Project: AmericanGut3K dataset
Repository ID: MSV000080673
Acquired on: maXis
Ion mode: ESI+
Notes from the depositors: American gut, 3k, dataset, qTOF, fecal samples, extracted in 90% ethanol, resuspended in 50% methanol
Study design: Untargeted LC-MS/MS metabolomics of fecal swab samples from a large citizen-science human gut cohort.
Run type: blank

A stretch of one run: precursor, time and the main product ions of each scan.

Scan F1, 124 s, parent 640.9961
main peaks (over 10%): 623.1469 622.0170 602.0161 582.0186 467.9268 414.1066 335.9801 238.9096 221.0888 137.0516

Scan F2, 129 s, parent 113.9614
main peaks (over 10%): 113.9627 108.9553 90.9477

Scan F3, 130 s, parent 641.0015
main peaks (over 10%): 640.9960 638.4814 603.0316 540.7112 538.0153 500.7216 433.9891 393.3226 311.2264 165.9748

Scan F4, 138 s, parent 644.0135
other peaks (up to 10%): 641.0238 624.2428 510.8888 410.8335 388.0182 272.9539 268.8749 267.9386 | main peaks (over 10%): 644.0081 603.0231

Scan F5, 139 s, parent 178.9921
main peaks (over 10%): 174.9902 152.9665 128.9191 126.9673 119.0489 100.9977 96.0439 91.0521 84.9581

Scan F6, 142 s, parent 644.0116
other peaks (up to 10%): 581.3356 547.3460 499.9874 434.9558 378.9442 | main peaks (over 10%): 644.0158 641.5171 640.9910 602.0343 153.0428

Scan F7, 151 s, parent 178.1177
main peaks (over 10%): 152.9637 132.0036 119.0495 91.0239

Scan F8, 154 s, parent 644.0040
other peaks (up to 10%): 641.2883 551.0032 482.9180 466.6784 419.1552 242.8824 | main peaks (over 10%): 644.0114 640.9999 637.9658 125.0373

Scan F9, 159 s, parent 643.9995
main peaks (over 10%): 641.0039 605.4619 604.0283 603.0292 602.0100 587.3972 414.8347 316.9132 316.8629 272.9819

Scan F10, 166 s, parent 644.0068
other peaks (up to 10%): 640.8470 637.9724 581.9968 404.2282 316.9432 250.9247 235.0586 | main peaks (over 10%): 644.0065 641.0008 602.0177

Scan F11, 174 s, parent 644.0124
other peaks (up to 10%): 641.5148 640.9268 512.8824 498.7312 424.7733 402.9560 136.9183 | main peaks (over 10%): 644.0148 641.0029 253.0865

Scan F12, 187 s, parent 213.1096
other peaks (up to 10%): 189.1269 187.9422 172.9931 167.9474 154.9219 154.0173 84.9549 | main peaks (over 10%): 213.1105 172.9571

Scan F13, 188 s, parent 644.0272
main peaks (over 10%): 605.0515 602.0267 567.3260 344.9358 288.8366 279.8514 204.9605 169.0074 158.9111 80.9474

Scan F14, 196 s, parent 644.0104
other peaks (up to 10%): 605.9689 527.8416 519.0158 507.5106 373.9871 314.7875 244.9477 | main peaks (over 10%): 644.0117 641.0023 593.9700

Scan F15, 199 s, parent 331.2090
other peaks (up to 10%): 329.2346 307.9117 303.8881 291.3394 227.2013 162.1061 139.1494 135.0070 | main peaks (over 10%): 331.2067 329.1953

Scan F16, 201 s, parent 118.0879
other peaks (up to 10%): 86.0023 80.6448 | main peaks (over 10%): 118.0872

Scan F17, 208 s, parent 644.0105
other peaks (up to 10%): 527.1688 296.9193 292.9428 151.1134 | main peaks (over 10%): 644.0073 641.4839 640.9937 582.0268 557.8631 329.9397

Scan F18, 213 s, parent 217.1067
other peaks (up to 10%): 192.0187 181.9820 175.0905 174.9566 172.9545 134.8895 129.0711 83.0832 | main peaks (over 10%): 217.1050 170.9674

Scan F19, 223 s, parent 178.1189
other peaks (up to 10%): 154.9483 124.9742 99.0790 | main peaks (over 10%): 178.1221 149.9036 130.9839 119.0492

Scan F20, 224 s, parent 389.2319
main peaks (over 10%): 387.2330 326.3897 311.9977 288.9886 279.2300 270.0614 166.0551 134.9752 133.0342 115.9538

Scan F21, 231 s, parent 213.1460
other peaks (up to 10%): 201.8639 196.1236 190.9665 188.9283 172.9572 149.9397 131.9304 | main peaks (over 10%): 213.1480 195.1228

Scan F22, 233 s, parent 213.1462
other peaks (up to 10%): 195.1282 189.0098 185.9287 177.1099 172.9544 170.9155 165.9664 159.9650 149.9407 | main peaks (over 10%): 213.1475

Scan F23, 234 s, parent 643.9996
main peaks (over 10%): 641.5119 641.0092 624.0439 586.9719 578.9694 526.0244 459.1426 352.0236 329.9666 294.9720

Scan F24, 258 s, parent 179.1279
main peaks (over 10%): 154.9753 152.9947 134.9781 133.1042 119.0494 92.0572 91.0538

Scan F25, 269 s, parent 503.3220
other peaks (up to 10%): 429.1086 402.1467 401.0751 | main peaks (over 10%): 503.3164 500.9836 464.7336 389.0730 287.9249 195.0035 163.1508

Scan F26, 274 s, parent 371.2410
other peaks (up to 10%): 344.8253 320.0149 252.9294 249.0597 163.1574 | main peaks (over 10%): 371.2412 348.1991 329.1917 297.9886 247.9355

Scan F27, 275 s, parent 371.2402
main peaks (over 10%): 371.2377 358.0008 350.0008 349.0006 305.1306 273.2530 266.9823 166.9243 154.9350 151.0199

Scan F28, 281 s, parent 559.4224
main peaks (over 10%): 542.3973 541.3982 482.1727 442.4789 436.0480 287.1136 233.1752 175.1262 173.0847 117.0899

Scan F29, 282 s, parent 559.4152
main peaks (over 10%): 542.3958 541.3911 518.0033 483.3510 459.1570 313.2273 233.1784 177.0398 129.9837 117.0915

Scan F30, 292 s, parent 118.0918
main peaks (over 10%): 91.0544 84.0068

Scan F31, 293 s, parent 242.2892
main peaks (over 10%): 218.1266 214.8796 198.1492 183.0205 176.9646 139.1102 113.0592 85.1022 74.9337

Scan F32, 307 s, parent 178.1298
main peaks (over 10%): 120.0517 119.0478 91.0545

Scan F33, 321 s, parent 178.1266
other peaks (up to 10%): 135.9282 132.9720 114.9692 | main peaks (over 10%): 178.1233 119.0503

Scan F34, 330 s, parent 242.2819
other peaks (up to 10%): 209.1254 170.9119 150.9725 | main peaks (over 10%): 242.2844 85.0989

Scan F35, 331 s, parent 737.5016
other peaks (up to 10%): 733.8964 697.9612 679.3516 620.0311 608.4276 591.5283 551.0072 505.3157 371.2375 | main peaks (over 10%): 737.5063

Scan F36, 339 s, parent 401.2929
other peaks (up to 10%): 391.2278 357.1741 356.9932 339.2224 243.9379 | main peaks (over 10%): 401.2880 399.3049 378.0009 376.9976 366.9972

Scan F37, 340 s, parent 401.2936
main peaks (over 10%): 379.0659 378.0046 377.0011 366.9992 299.0298 233.9120 176.9196 149.0222 133.9752 113.9658

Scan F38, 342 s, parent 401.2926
other peaks (up to 10%): 373.9672 367.9955 324.9825 269.9336 265.9481 | main peaks (over 10%): 401.2867 377.0021 366.9957 262.2284 115.9605

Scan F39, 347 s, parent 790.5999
main peaks (over 10%): 748.0661 724.8962 720.6783 616.3218 556.7227 455.7596 381.9603 279.0086 177.1050 123.0025

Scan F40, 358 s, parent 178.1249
other peaks (up to 10%): 168.0208 154.9140 153.9409 135.9230 130.9229 126.0637 124.0889 | main peaks (over 10%): 178.1238 149.0805 119.0519

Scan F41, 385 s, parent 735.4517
other peaks (up to 10%): 646.0206 565.2625 435.1599 342.2236 263.1270 222.9846 | main peaks (over 10%): 735.4495 664.3826 324.9897 87.0427

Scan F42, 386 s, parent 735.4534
other peaks (up to 10%): 731.4953 673.9675 476.9449 425.2769 223.9008 88.0485 87.0439 | main peaks (over 10%): 735.4465 689.4482 168.0800

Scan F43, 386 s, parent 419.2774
other peaks (up to 10%): 359.2057 357.2335 343.1584 313.1782 275.1583 227.2024 225.8416 | main peaks (over 10%): 419.2747 363.1505 239.2394

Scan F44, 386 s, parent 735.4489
other peaks (up to 10%): 690.4503 689.3829 687.0358 669.4740 574.3707 205.1322 87.0480 | main peaks (over 10%): 735.4532 731.5027 689.4476

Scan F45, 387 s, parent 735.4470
other peaks (up to 10%): 730.0692 715.7549 645.0443 229.9912 181.1452 115.0359 87.0419 | main peaks (over 10%): 735.4485 689.4570 553.1386

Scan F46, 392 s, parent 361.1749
main peaks (over 10%): 341.2551 326.8873 263.1508 261.0803 239.0932 185.2238 170.0822 149.9710 133.0825 133.0303

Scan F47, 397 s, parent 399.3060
other peaks (up to 10%): 397.2560 378.0023 362.3809 356.8536 317.2097 289.0876 243.9268 115.9625 | main peaks (over 10%): 399.3094 379.3033

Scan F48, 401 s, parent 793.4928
other peaks (up to 10%): 748.4703 747.4943 732.0123 585.4199 481.0170 247.9413 227.2014 145.0826 | main peaks (over 10%): 793.4971 87.0435

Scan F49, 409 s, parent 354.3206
main peaks (over 10%): 349.3026 331.3067 325.8612 313.2926 132.0948 131.0892 123.0861 113.0775 108.0534 97.1041

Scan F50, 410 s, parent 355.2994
main peaks (over 10%): 353.7743 350.3050 332.3008 331.3055 313.2934 208.2174 198.1482 145.0997 105.0370 77.0072

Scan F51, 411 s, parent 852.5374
main peaks (over 10%): 852.5415 843.0009 805.5114 759.5238 757.0134 469.1689 372.9662 333.2430 186.1707 149.1298

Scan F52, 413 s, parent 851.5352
other peaks (up to 10%): 848.5861 806.5302 395.2363 264.1627 245.9402 209.0736 | main peaks (over 10%): 851.5339 847.5698 805.5327 87.0447

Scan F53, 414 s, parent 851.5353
other peaks (up to 10%): 848.4938 834.1028 805.5366 805.4892 747.4925 557.2608 515.9884 133.0661 | main peaks (over 10%): 851.5346 806.5452

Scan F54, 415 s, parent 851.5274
other peaks (up to 10%): 807.5528 698.9789 653.2436 524.5028 410.9851 321.2566 241.0984 | main peaks (over 10%): 851.5329 847.6063 805.5386

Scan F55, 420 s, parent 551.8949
main peaks (over 10%): 551.8941 549.3400 543.8772 543.3837 503.0555 447.2361 215.1577 197.9849 188.1526 97.0071

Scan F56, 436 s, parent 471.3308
other peaks (up to 10%): 468.2831 436.2341 427.8509 424.3093 292.1804 284.8154 273.2741 214.9672 87.0424 | main peaks (over 10%): 471.3300

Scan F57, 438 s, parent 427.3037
other peaks (up to 10%): 425.2658 388.7322 384.2247 340.7927 285.8085 210.0820 171.0630 137.1219 90.9786 | main peaks (over 10%): 427.3007

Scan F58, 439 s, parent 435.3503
other peaks (up to 10%): 255.9980 243.0974 242.2795 242.1686 201.1332 175.1183 | main peaks (over 10%): 347.1146 229.0048 116.9953 98.9826

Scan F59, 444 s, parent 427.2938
main peaks (over 10%): 425.3208 315.1191 305.1627

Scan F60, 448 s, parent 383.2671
main peaks (over 10%): 381.3332 380.6826 344.3040 320.9641 315.8050 159.1141 87.0418
